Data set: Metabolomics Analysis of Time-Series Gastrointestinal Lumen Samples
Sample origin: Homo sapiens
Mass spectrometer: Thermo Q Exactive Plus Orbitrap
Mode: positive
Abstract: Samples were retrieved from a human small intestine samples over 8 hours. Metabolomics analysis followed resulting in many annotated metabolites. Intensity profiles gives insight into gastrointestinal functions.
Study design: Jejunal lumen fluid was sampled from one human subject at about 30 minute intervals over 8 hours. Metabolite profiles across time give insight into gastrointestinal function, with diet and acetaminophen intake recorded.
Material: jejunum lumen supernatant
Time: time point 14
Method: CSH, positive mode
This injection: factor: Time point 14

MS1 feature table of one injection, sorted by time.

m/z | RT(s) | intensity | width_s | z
275.1114 | 24 | 4.7e5 | 2 | -
301.0907 | 24 | 4.1e5 | 2 | -
468.2514 | 24 | 4.1e5 | 2 | -
296.1706 | 24 | 4.1e5 | 2 | -
144.1025 | 24 | 4.1e5 | 3 | -
287.0750 | 24 | 3.5e5 | 2 | -
203.0534 | 24 | 3.2e5 | 3 | -
369.1192 | 24 | 2.6e5 | 5 | -
329.0855 | 24 | 2.1e5 | 2 | -
391.1016 | 24 | 1.6e5 | 5 | -
438.2400 | 24 | 1.4e5 | 3 | -
337.0932 | 24 | 1.4e5 | 3 | -
269.1145 | 25 | 7.3e5 | 3 | -
406.2444 | 25 | 6.2e5 | 2 | -
213.1247 | 25 | 5.8e5 | 2 | -
157.0978 | 25 | 4.6e5 | 2 | -
171.1135 | 25 | 4.5e5 | 2 | -
241.1556 | 25 | 4.5e5 | 2 | -
252.0855 | 25 | 4.3e5 | 2 | -
187.1084 | 25 | 3.8e5 | 2 | -
241.2046 | 25 | 3.7e5 | 2 | -
218.0818 | 25 | 3.5e5 | 4 | -
166.1081 | 25 | 3.5e5 | 2 | -
140.0687 | 25 | 3.3e5 | 2 | -
218.1523 | 25 | 3.2e5 | 2 | -
454.2355 | 25 | 3.1e5 | 4 | -
255.1139 | 25 | 2.8e5 | 2 | -
279.1442 | 25 | 2.8e5 | 2 | -
157.0842 | 25 | 2.6e5 | 4 | -
227.1398 | 25 | 2.6e5 | 4 | -
225.1242 | 25 | 2.6e5 | 4 | -
158.1183 | 25 | 2.5e5 | 4 | -
166.0731 | 25 | 2.5e5 | 3 | -
204.0664 | 25 | 2.5e5 | 3 | -
264.1465 | 25 | 2.5e5 | 2 | -
242.1031 | 25 | 2.3e5 | 3 | -
229.1191 | 25 | 2.3e5 | 2 | -
185.0929 | 25 | 2.2e5 | 2 | -
475.3276 | 25 | 2.1e5 | 4 | -
243.1349 | 25 | 2.1e5 | 3 | -
204.1241 | 25 | 2.0e5 | 3 | -
212.1294 | 25 | 2.0e5 | 2 | -
327.1572 | 25 | 1.9e5 | 2 | -
273.1349 | 25 | 1.9e5 | 2 | -
253.1189 | 25 | 1.7e5 | 3 | -
255.1349 | 25 | 1.6e5 | 3 | -
256.1186 | 25 | 1.5e5 | 4 | -
250.1084 | 25 | 1.5e5 | 4 | -
241.1191 | 25 | 1.4e5 | 2 | -
218.1397 | 25 | 1.4e5 | 4 | -
221.1175 | 25 | 1.4e5 | 2 | -
201.1241 | 25 | 1.4e5 | 3 | -
212.0929 | 25 | 1.3e5 | 4 | -
306.1348 | 25 | 1.3e5 | 6 | -
228.1239 | 25 | 1.3e5 | 5 | -
305.1620 | 25 | 8.2e5 | 2 | -
307.0704 | 25 | 7.3e5 | 2 | -
146.0930 | 25 | 7.1e5 | 2 | -
182.0821 | 25 | 6.5e5 | 3 | -
271.0756 | 25 | 5.8e5 | 4 | -
234.1358 | 25 | 5.4e5 | 2 | -
256.1764 | 25 | 5.4e5 | 3 | -
261.1321 | 25 | 5.3e5 | 2 | -
154.0869 | 25 | 5.3e5 | 2 | -
258.1134 | 25 | 5.1e5 | 4 | -
188.0713 | 25 | 5.0e5 | 4 | -
208.0977 | 25 | 4.9e5 | 4 | -
244.1343 | 25 | 4.7e5 | 3 | -
280.1556 | 25 | 4.6e5 | 2 | 1
146.1182 | 25 | 4.5e5 | 2 | -
226.1447 | 25 | 4.4e5 | 2 | -
210.1124 | 25 | 4.1e5 | 4 | -
185.1292 | 25 | 4.0e5 | 4 | -
139.0508 | 25 | 3.8e5 | 2 | -
179.1187 | 25 | 3.7e5 | 2 | -
230.1761 | 25 | 3.7e5 | 5 | -
245.1010 | 25 | 3.6e5 | 4 | -
232.0977 | 25 | 3.4e5 | 5 | -
174.1496 | 25 | 3.3e5 | 6 | -
121.0401 | 25 | 3.2e5 | 2 | -
202.0869 | 25 | 3.2e5 | 3 | -
272.1290 | 25 | 3.2e5 | 4 | -
168.1026 | 25 | 3.1e5 | 2 | -
222.1136 | 25 | 3.1e5 | 5 | -
246.1134 | 25 | 3.0e5 | 4 | -
205.0981 | 25 | 2.9e5 | 4 | -
224.1290 | 25 | 2.8e5 | 2 | -
196.1343 | 25 | 2.8e5 | 3 | -
192.1027 | 25 | 2.8e5 | 4 | -
226.1086 | 25 | 2.8e5 | 4 | -
209.1294 | 25 | 2.7e5 | 4 | -
260.1294 | 25 | 2.6e5 | 3 | -
218.1184 | 25 | 2.5e5 | 2 | -
214.1440 | 25 | 2.5e5 | 7 | -
238.1083 | 25 | 2.5e5 | 4 | -
202.1446 | 25 | 2.4e5 | 4 | -
252.1591 | 25 | 2.4e5 | 2 | -
184.1340 | 25 | 2.3e5 | 3 | -
153.0665 | 25 | 2.3e5 | 2 | -
208.1340 | 25 | 2.3e5 | 4 | -
302.1404 | 25 | 2.3e5 | 5 | -
182.1186 | 25 | 2.2e5 | 3 | -
228.1024 | 25 | 2.1e5 | 2 | -
206.1186 | 25 | 2.1e5 | 3 | -
232.1343 | 25 | 2.1e5 | 3 | -
196.1558 | 25 | 2.1e5 | 5 | -
170.0819 | 25 | 2.1e5 | 2 | -
206.0819 | 25 | 2.0e5 | 4 | -
224.0927 | 25 | 2.0e5 | 4 | -
210.1497 | 25 | 2.0e5 | 3 | -
235.1199 | 25 | 2.0e5 | 2 | -
300.2030 | 25 | 1.9e5 | 4 | -
156.1390 | 25 | 1.9e5 | 6 | -
183.1135 | 25 | 1.9e5 | 4 | -
267.1335 | 25 | 1.9e5 | 4 | -
134.1181 | 25 | 1.7e5 | 2 | -
198.1134 | 25 | 1.7e5 | 3 | -
264.1241 | 25 | 1.6e5 | 5 | -
228.1605 | 25 | 1.6e5 | 7 | -
237.1244 | 25 | 1.6e5 | 3 | -
194.0822 | 25 | 1.5e5 | 4 | -
344.2294 | 25 | 1.5e5 | 2 | -
223.1087 | 25 | 1.5e5 | 3 | -
200.1290 | 25 | 1.4e5 | 3 | -
275.1404 | 25 | 1.4e5 | 3 | -
167.0823 | 25 | 1.4e5 | 2 | -
274.1450 | 25 | 1.4e5 | 3 | -
262.1448 | 25 | 1.3e5 | 4 | -
125.0714 | 25 | 1.3e5 | 2 | -
284.2079 | 25 | 1.3e5 | 4 | -
283.1759 | 25 | 1.2e5 | 3 | -
279.1350 | 25 | 1.2e5 | 5 | -
158.1546 | 25 | 1.2e5 | 3 | -
184.0976 | 25 | 1.2e5 | 2 | -
150.0919 | 25 | 8.0e5 | 2 | -
176.0713 | 25 | 6.5e5 | 4 | -
138.0920 | 25 | 6.5e5 | 4 | -
164.1077 | 25 | 4.7e5 | 3 | -
178.1234 | 25 | 4.2e5 | 4 | -
190.0870 | 25 | 4.1e5 | 4 | -
136.0763 | 25 | 3.6e5 | 4 | -
168.1238 | 25 | 3.5e5 | 3 | -
212.1501 | 25 | 3.0e5 | 3 | -
240.1814 | 25 | 2.3e5 | 5 | -
123.0557 | 25 | 1.6e5 | 3 | -
249.1587 | 26 | 3.8e5 | 3 | -
276.1242 | 26 | 1.5e5 | 6 | -
328.1403 | 26 | 1.4e5 | 6 | -
190.1447 | 26 | 1.2e5 | 2 | -
144.1389 | 26 | 1.2e5 | 7 | -
480.2799 | 26 | 7.5e5 | 2 | 1
200.0746 | 26 | 4.9e5 | 3 | -
462.2693 | 26 | 4.9e5 | 2 | 1
538.2834 | 26 | 4.2e5 | 3 | 1
299.1270 | 26 | 3.8e5 | 2 | -
225.1106 | 26 | 3.2e5 | 2 | -
432.2241 | 26 | 3.2e5 | 2 | -
746.3980 | 26 | 2.2e5 | 3 | -
267.1217 | 26 | 1.6e5 | 2 | -
286.1450 | 26 | 1.5e5 | 2 | -
311.2063 | 26 | 1.5e5 | 2 | -
324.1245 | 26 | 1.5e5 | 3 | -
261.1246 | 26 | 1.4e5 | 4 | -
150.1285 | 26 | 1.4e5 | 2 | -
295.1169 | 26 | 1.4e5 | 2 | -
332.1503 | 26 | 1.3e5 | 3 | -
236.0927 | 26 | 1.3e5 | 4 | -
292.1189 | 26 | 1.2e5 | 5 | -
169.1230 | 27 | 8.1e5 | 2 | -
539.3252 | 27 | 7.7e5 | 3 | 1
193.1444 | 27 | 5.9e5 | 2 | -
181.0728 | 27 | 5.4e5 | 4 | -
301.1635 | 27 | 5.1e5 | 2 | -
343.1855 | 27 | 5.1e5 | 3 | -
340.2608 | 27 | 4.4e5 | 3 | -
367.1298 | 27 | 4.4e5 | 2 | -
352.2338 | 27 | 4.3e5 | 3 | -
207.0597 | 27 | 4.2e5 | 3 | -
329.1771 | 27 | 4.2e5 | 3 | -
197.1293 | 27 | 4.1e5 | 5 | -
152.1076 | 27 | 4.1e5 | 4 | -
351.1350 | 27 | 3.9e5 | 3 | -
285.1111 | 27 | 3.7e5 | 2 | -
215.1261 | 27 | 3.7e5 | 2 | -
146.1545 | 27 | 3.6e5 | 3 | -
492.2815 | 27 | 3.2e5 | 2 | -
166.1233 | 27 | 3.1e5 | 4 | -
144.0814 | 27 | 3.0e5 | 3 | -
563.3584 | 27 | 2.9e5 | 3 | -
203.1397 | 27 | 2.9e5 | 3 | -
288.1818 | 27 | 2.8e5 | 3 | -
209.1656 | 27 | 2.6e5 | 2 | -
496.3115 | 27 | 2.2e5 | 3 | -
226.0544 | 27 | 2.2e5 | 2 | -
290.1612 | 27 | 2.2e5 | 3 | -
581.3682 | 27 | 2.1e5 | 2 | -
284.1292 | 27 | 2.1e5 | 3 | -
314.1401 | 27 | 2.1e5 | 4 | -
310.2118 | 27 | 1.8e5 | 2 | -
243.1713 | 27 | 1.8e5 | 3 | -
579.3533 | 27 | 1.8e5 | 3 | -
542.2990 | 27 | 1.7e5 | 2 | -
120.0813 | 27 | 1.7e5 | 4 | -
260.1509 | 27 | 1.7e5 | 6 | -
274.1086 | 27 | 1.7e5 | 6 | -
164.1207 | 27 | 1.6e5 | 2 | -
352.1397 | 27 | 1.6e5 | 3 | -
272.2344 | 27 | 1.5e5 | 2 | -
290.1401 | 27 | 1.5e5 | 4 | -
324.2275 | 27 | 1.5e5 | 2 | -
507.2927 | 27 | 1.5e5 | 4 | -
385.1967 | 27 | 1.4e5 | 2 | -
388.2558 | 27 | 1.4e5 | 5 | -
328.1558 | 27 | 1.4e5 | 3 | -
208.0435 | 27 | 1.4e5 | 4 | -
304.1191 | 27 | 1.3e5 | 3 | -
325.1872 | 27 | 1.3e5 | 2 | -
294.1349 | 27 | 1.2e5 | 5 | -
329.1594 | 27 | 1.2e5 | 2 | -
222.1496 | 27 | 1.2e5 | 2 | -
188.1077 | 27 | 8.5e5 | 3 | -
490.2658 | 27 | 7.4e5 | 3 | 1
215.1397 | 27 | 6.2e5 | 3 | -
211.1450 | 27 | 5.3e5 | 3 | -
154.1233 | 27 | 5.3e5 | 2 | -
491.2301 | 27 | 5.0e5 | 2 | -
151.1124 | 27 | 5.0e5 | 3 | -
270.2188 | 27 | 4.9e5 | 3 | -
246.1711 | 27 | 4.8e5 | 3 | -
308.1871 | 27 | 4.1e5 | 3 | -
170.1182 | 27 | 3.8e5 | 4 | -
217.1552 | 27 | 3.2e5 | 2 | -
286.2024 | 27 | 3.1e5 | 2 | -
188.1288 | 27 | 3.1e5 | 3 | -
186.1495 | 27 | 3.0e5 | 4 | -
183.1024 | 27 | 3.0e5 | 3 | -
217.1919 | 27 | 3.0e5 | 2 | -
133.1017 | 27 | 2.9e5 | 3 | -
279.1715 | 27 | 2.8e5 | 2 | -
263.1401 | 27 | 2.7e5 | 4 | -
242.1511 | 27 | 2.6e5 | 4 | -
238.2024 | 27 | 2.5e5 | 2 | -
331.1877 | 27 | 2.4e5 | 2 | -
200.1077 | 27 | 2.4e5 | 4 | -
278.1973 | 27 | 2.2e5 | 1 | -
285.1324 | 27 | 2.2e5 | 3 | -
245.1870 | 27 | 2.1e5 | 2 | -
565.3735 | 27 | 2.1e5 | 4 | -
247.1551 | 27 | 2.1e5 | 2 | -
169.0865 | 27 | 2.0e5 | 4 | -
288.1244 | 27 | 1.9e5 | 5 | -
312.1244 | 27 | 1.9e5 | 2 | -
257.1869 | 27 | 1.9e5 | 3 | -
300.1242 | 27 | 1.9e5 | 4 | -
131.1569 | 27 | 1.9e5 | 2 | -
342.1350 | 27 | 1.9e5 | 3 | -
168.1390 | 27 | 1.8e5 | 3 | -
233.1868 | 27 | 1.8e5 | 2 | -
577.3372 | 27 | 1.7e5 | 4 | -
272.1507 | 27 | 1.6e5 | 3 | -
207.1390 | 27 | 1.6e5 | 5 | -
198.1286 | 27 | 1.6e5 | 2 | -
245.1389 | 27 | 1.6e5 | 3 | -
302.1975 | 27 | 1.6e5 | 4 | -
286.1085 | 27 | 1.5e5 | 4 | -
328.1193 | 27 | 1.5e5 | 3 | -
274.2026 | 27 | 1.4e5 | 4 | -
142.1233 | 27 | 1.4e5 | 4 | -
285.1240 | 27 | 1.4e5 | 3 | -
128.1439 | 27 | 1.4e5 | 3 | -
326.1401 | 27 | 1.4e5 | 3 | -
232.1552 | 27 | 1.3e5 | 4 | -
186.1133 | 27 | 1.3e5 | 3 | -
253.1348 | 27 | 1.3e5 | 2 | -
452.2884 | 27 | 1.3e5 | 3 | -
336.1454 | 27 | 1.3e5 | 5 | -
210.1861 | 27 | 1.2e5 | 3 | -
292.2130 | 28 | 8.3e5 | 3 | -
235.1814 | 28 | 6.2e5 | 3 | -
264.1818 | 28 | 5.5e5 | 3 | -
310.2026 | 28 | 4.9e5 | 3 | -
395.2920 | 28 | 3.4e5 | 4 | -
155.1073 | 28 | 2.5e5 | 3 | -
238.1003 | 28 | 2.4e5 | 3 | -
274.1660 | 28 | 1.8e5 | 3 | -
280.1764 | 28 | 1.6e5 | 3 | -
332.2081 | 28 | 1.4e5 | 3 | -
300.1818 | 28 | 1.4e5 | 3 | -
153.0916 | 28 | 1.2e5 | 3 | -
316.2133 | 28 | 1.2e5 | 3 | -
198.1497 | 28 | 3.9e5 | 3 | -
336.2394 | 28 | 3.8e5 | 2 | -
381.1455 | 28 | 3.5e5 | 2 | -
300.2183 | 28 | 2.5e5 | 4 | -
167.1073 | 28 | 2.4e5 | 3 | -
236.1505 | 28 | 2.3e5 | 2 | -
561.3416 | 28 | 1.9e5 | 5 | -
262.1660 | 28 | 1.8e5 | 3 | -
230.1403 | 28 | 1.4e5 | 3 | -
584.3456 | 29 | 8.3e5 | 2 | -
251.1863 | 29 | 8.2e5 | 2 | -
1000.6094 | 29 | 7.4e5 | 1 | -
200.1653 | 29 | 5.7e5 | 2 | -
499.3220 | 29 | 5.4e5 | 2 | -
544.2703 | 29 | 5.4e5 | 2 | -
236.1687 | 29 | 3.9e5 | 5 | -
216.1604 | 29 | 3.5e5 | 3 | -
212.1656 | 29 | 3.4e5 | 2 | -
417.3339 | 29 | 3.1e5 | 1 | -
520.3316 | 29 | 2.8e5 | 2 | -
318.1925 | 29 | 2.7e5 | 3 | -
539.3581 | 29 | 2.5e5 | 2 | -
129.3306 | 29 | 2.4e5 | 2 | -
227.1284 | 29 | 2.2e5 | 3 | -
290.1975 | 29 | 2.1e5 | 3 | -
366.2501 | 29 | 2.1e5 | 2 | -
538.2525 | 29 | 2.1e5 | 2 | -
294.1924 | 29 | 2.0e5 | 2 | -
312.2183 | 29 | 1.9e5 | 3 | -
211.1340 | 29 | 1.9e5 | 4 | -
584.4185 | 29 | 1.9e5 | 2 | -
255.1604 | 29 | 1.8e5 | 2 | -
606.2405 | 29 | 1.8e5 | 2 | -
330.2290 | 29 | 1.7e5 | 4 | -
586.4336 | 29 | 1.7e5 | 2 | -
299.1484 | 29 | 1.7e5 | 4 | -
247.1188 | 29 | 1.7e5 | 4 | -
171.1021 | 29 | 1.6e5 | 2 | -
612.3764 | 29 | 1.5e5 | 2 | -
197.1180 | 29 | 1.5e5 | 2 | -
181.1230 | 29 | 1.5e5 | 2 | -
276.1819 | 29 | 1.4e5 | 2 | -
518.2992 | 29 | 1.4e5 | 3 | -
378.2502 | 29 | 1.3e5 | 4 | -
570.4392 | 29 | 1.3e5 | 2 | -
275.2342 | 29 | 1.2e5 | 1 | -
186.2224 | 29 | 7.2e5 | 2 | -
365.1508 | 29 | 6.5e5 | 2 | -
271.1551 | 29 | 5.5e5 | 2 | -
651.3637 | 29 | 4.5e5 | 1 | -
322.2236 | 29 | 3.9e5 | 2 | -
149.0603 | 29 | 3.3e5 | 2 | -
318.2288 | 29 | 3.0e5 | 2 | -
346.2238 | 29 | 2.6e5 | 5 | -
350.2553 | 29 | 2.5e5 | 11 | -
231.1713 | 29 | 2.5e5 | 2 | -
545.3118 | 29 | 2.4e5 | 1 | -
245.2235 | 29 | 2.1e5 | 2 | -
478.3028 | 29 | 1.9e5 | 2 | -
248.1501 | 29 | 1.8e5 | 3 | -
364.2708 | 29 | 1.8e5 | 3 | -
125.0741 | 29 | 1.7e5 | 2 | -
427.2686 | 29 | 1.7e5 | 1 | -
348.2395 | 29 | 1.6e5 | 3 | -
290.2338 | 29 | 1.6e5 | 3 | -
304.2132 | 29 | 1.5e5 | 4 | -
567.3464 | 29 | 1.5e5 | 2 | -
404.2659 | 29 | 1.4e5 | 2 | -
1059.5352 | 29 | 1.4e5 | 2 | -
267.1599 | 29 | 1.2e5 | 4 | -
306.1922 | 30 | 7.1e5 | 3 | -
320.2081 | 30 | 4.6e5 | 2 | -
214.1492 | 30 | 4.4e5 | 7 | -
311.1478 | 30 | 2.5e5 | 2 | -
146.9809 | 30 | 1.9e5 | 37 | -
420.2609 | 30 | 1.4e5 | 4 | -
158.1909 | 30 | 1.3e5 | 2 | -
376.2345 | 30 | 1.2e5 | 2 | -
235.1550 | 30 | 1.2e5 | 2 | -
224.1865 | 30 | 7.1e5 | 2 | -
402.2866 | 30 | 6.8e5 | 2 | 1
269.1759 | 30 | 6.7e5 | 3 | -
180.1753 | 30 | 5.7e5 | 1 | -
252.2180 | 30 | 5.2e5 | 2 | -
965.6172 | 30 | 4.9e5 | 1 | -
558.3483 | 30 | 4.6e5 | 2 | -
356.2445 | 30 | 3.7e5 | 2 | -
540.3377 | 30 | 3.5e5 | 2 | -
495.3812 | 30 | 3.4e5 | 2 | -
334.1874 | 30 | 3.3e5 | 2 | -
504.3167 | 30 | 3.2e5 | 2 | -
332.2446 | 30 | 2.8e5 | 4 | -
362.2189 | 30 | 2.7e5 | 3 | -
338.2336 | 30 | 2.7e5 | 2 | -
399.3234 | 30 | 2.6e5 | 3 | -
123.0809 | 30 | 2.5e5 | 9 | -
309.2282 | 30 | 2.4e5 | 2 | -
208.1705 | 30 | 2.1e5 | 2 | -
227.1649 | 30 | 2.0e5 | 3 | -
547.3631 | 30 | 1.5e5 | 5 | -
164.1369 | 30 | 1.5e5 | 2 | -
392.2892 | 30 | 1.4e5 | 3 | -
242.1549 | 30 | 7.6e5 | 2 | -
393.2764 | 30 | 7.1e5 | 2 | 1
280.2283 | 30 | 6.4e5 | 2 | -
214.1806 | 30 | 5.5e5 | 3 | -
504.2657 | 30 | 3.7e5 | 2 | 1
397.3078 | 30 | 3.4e5 | 4 | -
299.2342 | 30 | 3.1e5 | 2 | -
337.2538 | 30 | 2.9e5 | 1 | -
